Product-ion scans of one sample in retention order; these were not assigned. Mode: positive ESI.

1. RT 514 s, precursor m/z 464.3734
74.0974|1.00
88.1134|0.04
102.1295|0.08
123.1153|0.02
171.1443|0.06
343.0197|0.06
431.0715|0.02
434.3279|0.18
447.1229|0.14
447.1438|0.05

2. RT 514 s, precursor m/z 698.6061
147.1205|0.03
161.1319|0.02
215.1774|0.03
243.2037|0.03
277.2194|0.03
295.2273|0.09
369.3516|0.99
663.5663|0.14
680.6292|0.03
698.6111|1.00

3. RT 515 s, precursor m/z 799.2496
59.0629|0.06
113.1328|0.01
149.0208|0.02
184.0697|0.05
184.0798|0.03
279.1515|0.02
391.2796|0.04
391.3068|0.01
392.2813|0.05
392.3056|0.01
778.5887|0.03
781.5405|0.01
799.2528|1.00

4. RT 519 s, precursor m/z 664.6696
59.0626|0.08
279.2837|0.02
280.2850|0.02
383.1358|0.03
384.1394|0.02
439.1996|0.06
440.2054|0.06
495.2569|0.08
495.2792|0.09
496.2688|0.38
551.3251|0.10
551.3445|0.04
552.3292|0.43
607.3759|0.04
607.4035|0.03
608.3945|0.55
608.4376|0.04
628.6285|0.03
629.5317|0.16
629.5703|0.05
646.5687|0.02
646.6389|0.19
646.6702|0.07
647.5468|0.11
647.5936|0.02
647.6396|0.03
647.6644|0.09
664.6666|1.00

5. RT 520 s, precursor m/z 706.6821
59.0618|0.07
184.0725|0.02
243.2085|0.02
261.2182|0.02
263.2365|0.02
313.2791|0.03
333.2779|0.04
339.2910|0.04
383.3178|0.04
385.3433|0.13
407.3139|0.09
407.3315|0.02
409.3293|0.16
411.3464|0.14
433.3300|0.16
435.3456|0.11
461.3607|0.13
489.3883|0.02
519.4374|0.09
547.4726|0.53
573.4838|0.14
601.5162|0.10
647.5474|0.03
671.5653|0.07
689.5701|0.13
706.6772|1.00

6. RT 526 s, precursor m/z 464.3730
57.0724|0.03
74.0972|0.69
207.0425|0.04
341.0266|0.05
429.1216|0.04
447.1135|0.22
447.2493|0.04
464.3764|1.00

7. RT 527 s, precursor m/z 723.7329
59.0624|0.13
88.1125|0.20
102.1308|0.02
250.2571|0.02
355.1912|0.04
369.3536|0.14
370.3544|0.24
495.2730|0.05
540.4684|0.04
551.3216|0.13
551.3530|0.13
579.3537|0.02
580.3583|0.07
582.5430|0.09
607.3842|0.24
607.4078|0.02
608.3931|0.03
618.6196|0.03
618.6449|0.08
636.6229|0.07
663.4332|0.26
663.4609|0.54
688.5938|0.02
706.4570|0.06
706.5077|0.40
706.5504|0.06
721.3215|0.03
723.7281|1.00

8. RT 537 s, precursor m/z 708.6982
59.0625|0.16
263.2365|0.02
264.2670|0.01
409.3279|0.09
411.3452|0.18
435.3464|0.25
437.3626|0.02
463.3745|0.01
491.4074|0.01
521.4530|0.02
547.4659|0.01
575.5031|0.27
603.5355|0.05
632.6335|0.05
650.6439|0.01
672.6255|0.01
691.5798|0.01
706.3472|0.01
706.4435|0.01
708.6919|1.00

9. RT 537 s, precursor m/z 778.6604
221.0460|0.03
473.3285|0.03
505.3934|0.03
521.4554|0.05
547.4749|0.04
549.4813|0.06
575.5019|1.00
577.5206|0.06
725.6072|0.03
743.6240|0.18
761.6320|0.07
778.6534|1.00

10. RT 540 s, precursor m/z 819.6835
59.0628|0.02
102.1285|0.01
184.0735|0.03
185.0816|0.01
429.2413|0.05
575.4995|0.01
634.5974|0.01
732.5676|0.01
759.4570|0.01
760.4874|0.01
760.5479|0.01
760.5745|0.01
761.5869|0.11
783.6098|0.01
801.7645|0.01
802.6791|0.01
816.9863|0.01
817.0889|0.01
819.6840|1.00

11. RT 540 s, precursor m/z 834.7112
184.0732|0.06
221.0866|0.01
281.0530|0.01
355.0712|0.03
356.0710|0.01
357.0746|0.02
521.4572|0.07
535.4380|0.05
537.4524|0.07
547.4674|0.03
547.4904|0.02
549.4891|0.06
561.4521|0.10
563.4647|0.07
575.5035|0.03
577.5178|0.04
589.4863|0.11
591.4963|0.02
603.5380|0.01
617.5051|0.02
623.5025|0.02
651.5324|0.03
775.5265|0.03
799.6763|0.01
799.7178|0.01
817.6943|0.09
831.9252|0.01
834.7043|1.00

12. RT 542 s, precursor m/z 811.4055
184.0737|0.13
185.0772|0.01
628.5213|0.01
693.3463|0.01
709.3773|0.31
794.6162|0.01
808.8100|0.01
809.0547|0.01
811.4073|1.00

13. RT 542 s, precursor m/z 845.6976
59.0612|0.02
184.0717|0.05
185.0755|0.01
209.0169|0.01
743.6324|0.01
758.5679|0.15
763.5691|0.02
763.6043|0.02
785.6562|0.01
786.5308|0.01
786.6157|0.02
787.6077|0.11
787.6667|0.01
809.6190|0.01
809.6317|0.01
809.6580|0.01
828.6827|0.01
828.7147|0.01
842.9949|0.01
845.6979|1.00

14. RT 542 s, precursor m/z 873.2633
59.0617|0.04
184.0740|0.03
575.4861|0.02
786.5858|0.08
786.6233|0.05
787.3781|0.01
815.6906|0.03
837.6903|0.01
873.2593|1.00

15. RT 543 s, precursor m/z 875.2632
59.0631|0.03
88.1122|0.01
184.0773|0.01
549.4711|0.01
563.4578|0.01
575.5071|0.01
575.5315|0.01
577.5179|0.02
578.5212|0.01
601.5139|0.03
615.4905|0.01
616.5031|0.01
787.5761|0.01
787.6514|0.01
788.5880|0.01
788.6420|0.01
808.4303|0.01
815.5628|0.01
815.5930|0.01
816.6192|0.01
837.6740|0.01
839.6347|0.01
857.6818|0.01
872.5059|0.01
875.2684|1.00

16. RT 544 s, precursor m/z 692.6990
59.0627|0.04
165.0914|0.05
233.1305|0.02
264.1746|0.22
301.1415|0.27
302.1448|0.20
413.2650|0.68
414.2697|1.00
601.5272|0.03
692.6967|0.42

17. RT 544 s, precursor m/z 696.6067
293.2146|0.03
311.2219|0.05
338.2744|0.01
346.3343|0.01
369.3516|0.25
397.3343|0.10
399.3755|0.01
409.3324|0.03
423.3473|0.15
437.3697|0.04
451.3699|0.02
451.3919|0.01
509.4483|0.01
523.4711|0.02
537.4991|0.01
563.5052|0.05
577.5126|0.10
577.5605|0.01
579.5340|0.02
581.5399|0.10
591.5436|0.03
661.6045|0.05
678.6718|0.12
679.4099|0.01
679.5748|0.03
679.5972|0.01
694.4481|0.01
696.6115|1.00

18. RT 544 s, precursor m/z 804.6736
88.1130|0.02
184.0725|0.06
313.2730|0.01
413.2662|0.20
414.2688|0.23
493.4292|0.03
495.4416|0.01
517.4220|0.01
519.4373|0.01
521.4571|0.04
531.4044|0.01
545.4546|0.03
547.4734|0.04
549.4831|0.01
549.5055|0.01
573.4868|0.12
575.5029|0.23
577.5181|0.01
601.5217|0.08
603.5380|0.02
621.4795|0.03
745.4762|0.03
769.7865|0.01
787.6456|0.04
804.6799|1.00

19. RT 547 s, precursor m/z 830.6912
184.0717|0.07
339.2864|0.01
519.4354|0.12
521.4549|0.03
533.4137|0.01
535.4325|0.01
545.4504|0.01
547.4697|0.04
559.4337|0.01
571.4709|0.04
573.4852|0.11
575.5032|0.02
599.5015|0.12
601.5164|0.06
647.5180|0.01
795.6511|0.01
812.7260|0.01
813.6573|0.05
830.6957|1.00

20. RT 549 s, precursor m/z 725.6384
59.0618|0.05
165.0903|0.01
301.1425|0.01
303.2260|0.01
335.1297|0.04
413.2581|0.04
542.4873|0.02
542.5078|0.01
553.3266|0.01
643.5098|0.01
648.6604|0.01
664.4456|0.03
665.2696|0.01
665.4454|0.05
665.4844|0.01
666.4732|0.10
690.6385|0.04
708.5046|0.01
725.6345|1.00

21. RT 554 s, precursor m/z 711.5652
265.2535|0.02
325.2107|0.02
343.2246|0.08
409.3353|0.02
411.3456|0.26
412.3475|0.32
437.3611|0.33
438.3643|0.56
439.3746|0.02
440.3860|0.03
465.3915|0.02
466.3988|0.03
496.4420|0.02
549.4832|0.02
550.4896|0.06
577.5197|0.12
578.5184|0.75
606.5486|0.02
680.6208|0.04
693.6942|0.02
694.6011|0.02
711.5712|1.00

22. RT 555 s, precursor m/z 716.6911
59.0630|0.15
578.5457|0.01
600.5089|0.01
716.6920|1.00

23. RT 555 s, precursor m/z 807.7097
547.4734|0.07
548.4760|0.17
550.4929|0.04
575.5032|0.35
576.5065|1.00
603.5362|0.03
604.5350|0.11
703.6067|0.04
790.6661|0.05

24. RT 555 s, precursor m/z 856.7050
184.0727|0.06
339.2879|0.01
535.4321|0.02
545.4551|0.06
547.4724|0.13
557.4210|0.01
571.4703|0.01
573.4851|0.05
575.5077|0.01
597.4900|0.04
599.5044|0.04
601.5181|0.01
625.5181|0.15
761.5075|0.01
773.5425|0.01
791.5482|0.01
821.6641|0.01
839.6749|0.06
856.7122|1.00

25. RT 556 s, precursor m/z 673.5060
358.3398|0.10
370.3535|0.02
638.6106|1.00
639.6084|0.04
640.6287|0.05
656.6434|0.02

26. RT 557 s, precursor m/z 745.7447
88.0746|0.14
88.1124|1.00
184.0708|0.18
573.4738|0.04
578.5461|0.05
601.4911|0.03
604.5389|0.05
641.6301|0.13
679.6296|0.07
680.5800|0.03
685.6189|0.04
687.5773|0.08
727.7074|0.03

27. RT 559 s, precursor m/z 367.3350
88.1131|1.00
89.1162|0.34
159.1195|0.03
280.0953|0.02
322.3118|0.05
367.3370|0.48

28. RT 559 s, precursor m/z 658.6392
360.3526|0.13
369.3546|0.03
640.6293|1.00
658.6465|0.26

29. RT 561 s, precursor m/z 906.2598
221.0836|0.02
281.0516|0.03
295.1042|0.01
341.0168|0.04
355.0697|0.10
415.0417|0.01
429.0892|0.14
489.0544|0.01
503.1080|0.02
577.1242|0.01
623.5198|0.01
651.1410|0.01
889.2421|0.01
906.2607|1.00

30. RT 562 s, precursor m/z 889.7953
279.2322|0.03
549.4871|0.02
550.4874|0.04
573.4880|0.03
574.4895|0.05
575.5009|0.43
576.5048|0.80
577.5140|0.03
578.5179|0.03
589.4811|0.26
590.4846|0.52
591.4970|0.34
592.4996|0.64
593.5101|0.02
594.5142|0.04
601.5170|0.10
602.5209|0.26
604.5334|0.04
615.4961|0.47
616.5003|1.00
617.5117|0.08
618.5123|0.22
854.7339|0.05
872.7398|0.59
886.9223|0.03

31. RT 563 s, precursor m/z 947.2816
59.0626|0.03
947.2861|1.00

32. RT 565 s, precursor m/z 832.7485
88.1122|0.05
313.2732|0.03
521.4556|0.61
523.4727|0.09
545.4576|0.02
547.4706|0.07
549.4879|0.43
559.3306|0.02
559.4364|0.07
573.4884|0.30
575.5038|1.00
577.5198|0.07
587.4664|0.02
601.5184|0.16
603.5325|0.13
649.5166|0.03
773.5019|0.02
797.6639|0.04
815.6743|0.24

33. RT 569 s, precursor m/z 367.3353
88.1132|1.00
89.1161|0.35
145.1009|0.05
147.1148|0.02
159.1163|0.04
322.3073|0.05
367.3354|0.65

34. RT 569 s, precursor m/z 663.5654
161.1337|0.03
203.1830|0.02
205.1920|0.02
243.2124|0.02
277.2165|0.11
287.2733|0.03
295.2249|0.27
369.3520|0.77
439.1967|0.08
439.2224|0.02
495.2647|0.39
551.3273|0.33
607.3873|0.57
661.3372|0.03
663.5639|1.00

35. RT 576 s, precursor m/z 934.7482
88.1130|0.01
337.2755|0.01
339.2890|0.02
549.4844|0.01
589.4813|0.01
599.5023|0.01
603.5464|0.01
613.4785|0.03
615.4946|0.01
621.4978|0.01
623.5016|0.17
625.5171|0.12
635.4485|0.01
647.5033|0.02
649.5081|0.02
649.5346|0.01
661.5358|0.01
899.7250|0.01
917.7236|0.11
934.7556|1.00

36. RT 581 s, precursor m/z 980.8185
88.1128|0.16
221.0874|0.09
281.0500|0.23
282.0487|0.06
341.0189|0.11
355.0662|0.18
355.0827|0.06
429.0864|0.31
430.0951|0.09
503.1110|0.22
504.1105|0.14
575.5038|0.06
623.4780|0.06
683.5267|0.05
822.6682|0.33
851.7123|0.09
895.6705|0.16
898.7036|1.00
920.5574|0.06
922.6974|0.56
922.7541|0.10
945.7890|0.13
945.8230|0.09
962.8141|0.06
963.6919|0.09
963.7514|0.26
963.8279|0.12
964.2401|0.06

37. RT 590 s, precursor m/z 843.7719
261.2195|0.09
285.2418|0.06
521.4553|0.24
522.4587|0.36
543.4398|0.11
544.4437|0.20
545.4574|0.29
546.4592|0.51
547.4713|0.53
548.4742|0.94
549.4858|0.26
550.4913|0.47
569.4572|0.15
570.4575|0.30
571.4687|0.18
572.4752|0.38
573.4881|0.07
574.4901|0.17
576.5054|0.12
597.4881|0.25
598.4904|0.64
599.5024|0.07
600.5054|0.18
601.5158|0.11
602.5235|0.28
626.5232|0.06
808.6878|0.14
826.6998|1.00

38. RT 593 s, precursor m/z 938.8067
88.1132|0.28
339.2849|0.05
547.4710|0.13
549.4861|0.34
575.4928|0.03
577.5161|0.11
601.5189|0.32
603.5339|0.30
613.4801|0.03
623.5032|0.10
625.5222|0.21
627.5335|1.00
629.5461|0.21
639.4992|0.08
641.5143|0.03
651.5319|0.07
653.5525|0.04
665.5295|0.02
679.5751|0.07
903.7440|0.05
921.7515|0.49
935.7643|0.03

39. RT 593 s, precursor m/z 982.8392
88.1122|0.04
355.0663|0.02
625.5159|0.03
824.6934|0.04
897.7090|0.05
900.7075|1.00
924.7127|0.33
965.7402|0.03

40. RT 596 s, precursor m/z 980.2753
102.1297|0.01
207.0327|0.01
221.0862|0.02
281.0529|0.05
295.1065|0.02
341.0190|0.02
355.0726|0.04
369.1161|0.01
415.0390|0.01
429.0865|0.08
503.1057|0.07
963.2599|0.01
980.2781|1.00

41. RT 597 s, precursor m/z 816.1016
184.0721|1.00
185.0749|0.04
517.4186|0.04
521.4576|0.06
543.4326|0.05
545.4614|0.02
575.5114|0.10
577.4996|0.04
577.5257|0.03
577.5468|0.02
599.4709|0.06
758.5660|0.05
797.6925|0.04
797.7288|0.03
797.7863|0.05
797.8331|0.11
799.6862|0.04

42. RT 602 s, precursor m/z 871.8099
243.2101|0.04
261.2205|0.11
262.2242|0.05
263.2367|0.06
311.2573|0.03
313.2735|0.04
317.2463|0.03
337.2733|0.06
338.2765|0.04
339.2897|0.03
548.4725|0.04
571.4705|0.24
572.4744|0.39
573.4854|0.63
574.4881|0.79
575.5008|0.50
576.5043|0.68
597.4865|0.36
598.4894|0.58
599.5013|0.45
600.5039|0.68
601.5181|0.13
602.5203|0.27
626.5175|0.04
836.7200|0.21
853.7278|0.03
854.7284|1.00
868.9772|0.08

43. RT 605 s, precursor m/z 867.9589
88.1132|0.37
89.1146|0.09
552.5150|0.08
563.7888|0.19
564.5165|0.08
564.8049|0.07
565.7949|0.08
577.5160|0.16
578.5136|0.35
578.5330|0.27
579.5291|1.00
580.5325|0.76
592.5024|0.05
593.5167|0.27
594.5110|0.26
606.5380|0.05
607.5512|0.38
607.5969|0.05
608.5638|0.63
608.5899|0.15
611.8917|0.10
624.5045|0.07
799.6636|0.18
799.7026|0.14
849.8250|0.12
850.7111|0.06
850.7852|0.06
864.8960|0.08

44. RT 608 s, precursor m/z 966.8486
88.1131|0.38
575.5016|1.00
577.5190|0.84
653.5486|0.04
655.5645|0.07
669.5482|0.03
679.5782|0.03
693.5502|0.05
949.7822|0.39
963.7371|0.03

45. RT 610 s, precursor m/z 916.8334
88.1134|0.33
575.5011|0.01
601.5174|0.14
603.5329|0.37
605.5457|0.02
617.5135|0.03
629.5545|0.02
899.7664|0.08
913.8929|0.01
916.8237|1.00

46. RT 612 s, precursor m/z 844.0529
151.1476|0.05
184.0747|0.38
313.2806|0.23
545.4760|0.10
547.4595|0.45
549.4918|0.80
571.4756|0.21
575.5350|0.41
601.5066|1.00
603.5570|0.32
827.7322|0.12

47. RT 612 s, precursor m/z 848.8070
263.2361|0.04
264.2391|0.04
313.2715|0.02
547.4702|0.17
548.4761|0.52
549.4822|0.77
550.4907|0.90
551.4937|0.94
552.5060|0.06
553.5074|0.05
573.4874|0.22
574.4913|0.74
575.4957|1.00
576.5059|0.70
577.5098|0.80
578.5217|0.10
579.5217|0.12
601.5159|0.11
602.5225|0.43
603.5254|0.56
604.5373|0.03
605.5427|0.04
813.7219|0.08
831.7343|0.38
846.0519|0.05

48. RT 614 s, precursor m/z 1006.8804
100.1129|0.04
102.1281|1.00
577.5328|0.06
601.5110|0.10
602.5248|0.08
603.5206|0.08
605.5785|0.07
648.5118|0.05
664.4939|0.05
707.3128|0.07
733.5753|0.10
879.7543|0.09
881.7423|0.05
989.8120|0.12
1003.6386|0.05

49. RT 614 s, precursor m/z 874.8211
245.2252|0.03
261.2209|0.04
262.2246|0.03
263.2360|0.07
264.2399|0.06
313.2731|0.04
314.2777|0.04
337.2731|0.03
338.2761|0.03
339.2856|0.03
573.4862|0.15
574.4903|0.43
575.4975|0.72
576.5040|0.96
577.5074|0.96
578.5208|0.25
579.5236|0.25
599.5029|0.33
600.5051|0.81
601.5084|0.88
602.5210|0.33
603.5242|0.39
604.5376|0.04
605.5396|0.04
839.7379|0.16
856.7455|0.05
857.7481|1.00
871.9858|0.08

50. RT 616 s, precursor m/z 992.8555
88.1125|0.11
601.5180|0.02
603.5334|0.10
651.5271|0.01
681.5726|0.01
957.7665|0.01
975.7957|0.03
989.7054|0.01
992.8544|1.00

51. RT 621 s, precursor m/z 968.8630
88.1130|0.14
577.5172|0.26
669.5481|0.01
695.5615|0.01
951.8033|0.05
968.8532|1.00

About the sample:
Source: Homo sapiens
Run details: material: serum; clinical group: fatty liver disease (NAFLD); time: 1 month; treatment: subcutaneous leptin; method: positive mode QTOF
Dataset: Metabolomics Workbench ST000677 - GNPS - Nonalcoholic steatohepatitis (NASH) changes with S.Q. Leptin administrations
